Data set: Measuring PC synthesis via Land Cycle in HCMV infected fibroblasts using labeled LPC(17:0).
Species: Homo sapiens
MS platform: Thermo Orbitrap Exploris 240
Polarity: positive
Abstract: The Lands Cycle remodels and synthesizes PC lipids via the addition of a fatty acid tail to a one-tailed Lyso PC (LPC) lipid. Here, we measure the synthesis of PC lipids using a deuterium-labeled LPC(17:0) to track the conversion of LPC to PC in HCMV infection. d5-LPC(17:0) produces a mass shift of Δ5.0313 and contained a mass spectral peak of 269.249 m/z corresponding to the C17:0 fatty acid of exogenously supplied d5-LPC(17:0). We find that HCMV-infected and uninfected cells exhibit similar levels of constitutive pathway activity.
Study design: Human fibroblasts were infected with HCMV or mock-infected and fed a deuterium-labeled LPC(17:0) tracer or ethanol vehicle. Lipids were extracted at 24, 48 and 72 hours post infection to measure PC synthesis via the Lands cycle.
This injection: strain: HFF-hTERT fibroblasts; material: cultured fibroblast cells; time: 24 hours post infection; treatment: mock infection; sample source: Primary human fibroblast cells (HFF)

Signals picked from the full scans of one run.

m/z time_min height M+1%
845.6101 8.01 5.4e5 -
1599.2093 8.01 4.2e5 -
744.5536 8.01 2.2e5 -
840.5739 8.02 4.8e5 -
738.5403 8.02 2.9e5 -
523.5193 8.02 2.7e5 -
842.0858 8.03 3.2e5 -
801.1141 8.04 3.3e5 -
837.5468 8.04 3.0e5 -
832.6980 8.04 2.9e5 -
823.0998 8.04 2.6e5 -
718.5365 8.04 2.3e5 -
895.5770 8.05 5.6e5 -
828.6924 8.05 4.2e5 -
574.5556 8.05 2.9e5 -
806.5676 8.06 8.5e5 -
796.6660 8.06 6.2e5 57
813.5479 8.06 4.9e5 -
778.6228 8.06 4.2e5 -
813.1160 8.06 4.0e5 -
872.5683 8.06 3.8e5 -
834.5246 8.06 2.7e5 -
704.5216 8.06 2.6e5 -
704.5793 8.06 1.9e5 -
818.6462 8.07 7.4e5 41
742.5735 8.07 6.1e5 -
634.5407 8.07 4.2e5 -
838.5596 8.07 3.8e5 -
616.5367 8.07 3.5e5 -
515.4130 8.07 2.9e5 -
890.6520 8.07 2.2e5 -
876.6467 8.07 2.2e5 -
834.2385 8.07 1.8e5 -
823.6039 8.08 6.1e5 70
798.5380 8.08 3.8e5 -
532.4393 8.08 3.7e5 -
479.3197 8.08 2.4e5 -
592.5661 8.08 1.9e5 -
549.4877 8.09 9.9e5 48
792.5653 8.09 4.3e5 -
816.5490 8.09 2.6e5 -
832.5829 8.09 2.2e5 77
1565.1676 8.09 2.2e5 -
712.6261 8.09 2.1e5 -
311.2581 8.09 1.9e5 -
560.4793 8.09 1.4e5 -
567.4992 8.09 1.3e5 -
795.5715 8.10 8.3e5 -
568.5661 8.10 7.0e5 44
807.5693 8.10 3.4e5 -
864.5719 8.10 3.1e5 -
766.6555 8.10 2.8e5 60
841.5786 8.10 1.9e5 -
835.5286 8.10 1.8e5 -
892.6050 8.10 1.6e5 -
867.5918 8.11 1.6e5 -
268.2998 8.12 6.7e5 19
726.5406 8.12 3.0e5 64
654.6034 8.12 3.0e5 -
862.5728 8.12 2.8e5 -
848.6144 8.12 2.5e5 -
480.3085 8.12 2.1e5 -
852.5881 8.12 2.0e5 -
975.7518 8.12 1.7e5 -
359.2048 8.12 1.5e5 -
704.5577 8.13 8.9e5 41
761.6228 8.13 6.6e5 -
313.2738 8.13 3.0e5 -
859.6676 8.13 2.5e5 -
996.7318 8.13 2.2e5 -
564.4316 8.13 1.5e5 -
1181.8109 8.13 1.4e5 -
960.7341 8.14 6.2e5 54
600.5708 8.14 2.3e5 52
400.1814 8.14 1.6e5 -
731.5414 8.14 1.5e5 -
1183.7879 8.14 1.4e5 -
572.4363 8.14 1.3e5 -
502.2928 8.14 1.1e5 -
823.6389 8.16 8.7e5 -
1153.8291 8.16 8.5e5 90
904.6003 8.16 3.9e5 61
982.7159 8.16 3.4e5 85
1237.9238 8.16 3.2e5 97
520.3630 8.16 3.0e5 -
1118.7916 8.16 2.8e5 66
618.5820 8.16 2.1e5 -
1227.7769 8.16 1.8e5 -
849.6178 8.16 1.4e5 -
1202.7918 8.17 7.0e5 59
612.1828 8.17 3.1e5 -
1174.7576 8.17 2.7e5 -
562.4099 8.17 1.7e5 -
479.3922 8.17 1.6e5 -
625.2377 8.17 1.6e5 -
562.5555 8.18 1.8e5 -
586.4520 8.18 1.0e5 -
658.5408 8.19 2.6e5 -
1008.7333 8.19 2.5e5 -
986.7499 8.20 3.1e5 60
630.4790 8.20 1.0e5 -
615.4960 8.21 7.9e5 43
660.5922 8.21 7.0e5 37
802.5745 8.21 6.3e5 52
575.5033 8.21 5.4e5 48
682.6827 8.21 4.8e5 65
581.5615 8.21 4.3e5 44
914.6628 8.21 3.6e5 -
701.4095 8.21 3.5e5 40
1186.7997 8.21 3.1e5 -
339.2894 8.21 2.6e5 -
886.6295 8.21 2.1e5 -
888.5889 8.21 1.8e5 -
1179.8440 8.21 1.6e5 -
550.3523 8.21 1.3e5 -
589.5546 8.21 1.2e5 -
638.5709 8.21 1.1e5 -
484.3840 8.21 9.4e4 -
804.6379 8.22 9.9e5 -
885.7859 8.22 8.8e5 50
766.6553 8.22 7.5e5 46
607.3901 8.22 6.6e5 37
774.5391 8.22 5.2e5 53
652.6711 8.22 3.3e5 41
593.5974 8.22 3.3e5 53
762.5594 8.22 3.1e5 74
656.6189 8.22 3.0e5 40
761.7122 8.22 2.9e5 -
842.5254 8.22 2.0e5 -
537.4872 8.22 1.9e5 -
650.6078 8.22 1.8e5 -
577.4799 8.22 1.8e5 -
839.5625 8.22 1.8e5 -
890.5867 8.22 1.7e5 -
666.6871 8.23 8.7e5 42
824.5535 8.23 2.6e5 -
652.5882 8.23 9.4e4 -
771.6370 8.24 2.6e5 -
572.5251 8.24 2.2e5 -
775.6661 8.24 1.3e5 -
877.6395 8.25 3.2e5 -
634.5410 8.25 2.7e5 43
847.6670 8.25 1.5e5 -
836.1382 8.25 1.5e5 -
700.2534 8.25 1.5e5 -
871.6217 8.26 2.0e5 -
718.6339 8.26 1.8e5 -
624.2361 8.27 4.0e5 57
823.6642 8.27 3.0e5 -
842.5626 8.27 2.4e5 -
733.5894 8.27 1.8e5 -
568.3633 8.28 2.1e5 -
537.5351 8.28 1.2e5 -
1645.3403 8.29 8.2e5 78
296.3310 8.29 6.1e5 -
846.6231 8.29 4.9e5 53
630.6188 8.29 4.8e5 59
897.7848 8.29 4.6e5 -
786.6338 8.29 3.6e5 -
764.6402 8.29 3.0e5 -
426.8208 8.29 2.7e5 -
764.6071 8.29 2.5e5 -
648.6296 8.29 2.2e5 47
869.7532 8.29 2.1e5 -
730.5392 8.29 1.6e5 -
251.1642 8.29 1.0e5 -
851.6388 8.30 8.6e5 -
825.6200 8.30 6.0e5 -
203.0811 8.30 5.0e5 -
203.0855 8.30 3.0e5 -
895.6263 8.30 2.8e5 -
853.6950 8.30 2.2e5 -
763.5309 8.30 1.9e5 -
915.6674 8.30 1.9e5 -
819.6482 8.30 1.6e5 -
477.4414 8.30 1.1e5 -
1242.0060 8.31 3.5e5 128
971.6405 8.31 3.4e5 -
684.5561 8.31 1.9e5 -
1234.4655 8.31 1.7e5 -
826.5693 8.31 1.5e5 -
419.2620 8.31 1.4e5 -
833.1606 8.32 4.4e5 -
822.6610 8.32 4.0e5 90
426.3193 8.32 3.6e5 -
867.1525 8.32 3.4e5 -
900.6472 8.32 3.0e5 -
825.1754 8.32 2.9e5 -
1626.3629 8.33 5.3e5 82
897.6364 8.33 4.8e5 82
872.6365 8.33 4.3e5 47
1648.3462 8.33 3.4e5 96
869.6622 8.33 3.3e5 87
879.6706 8.33 3.1e5 -
785.6512 8.33 2.8e5 -
1231.0120 8.33 1.6e5 134
598.5401 8.34 3.6e5 49
894.6239 8.34 3.1e5 -
823.1304 8.34 2.7e5 -
644.5974 8.34 2.7e5 -
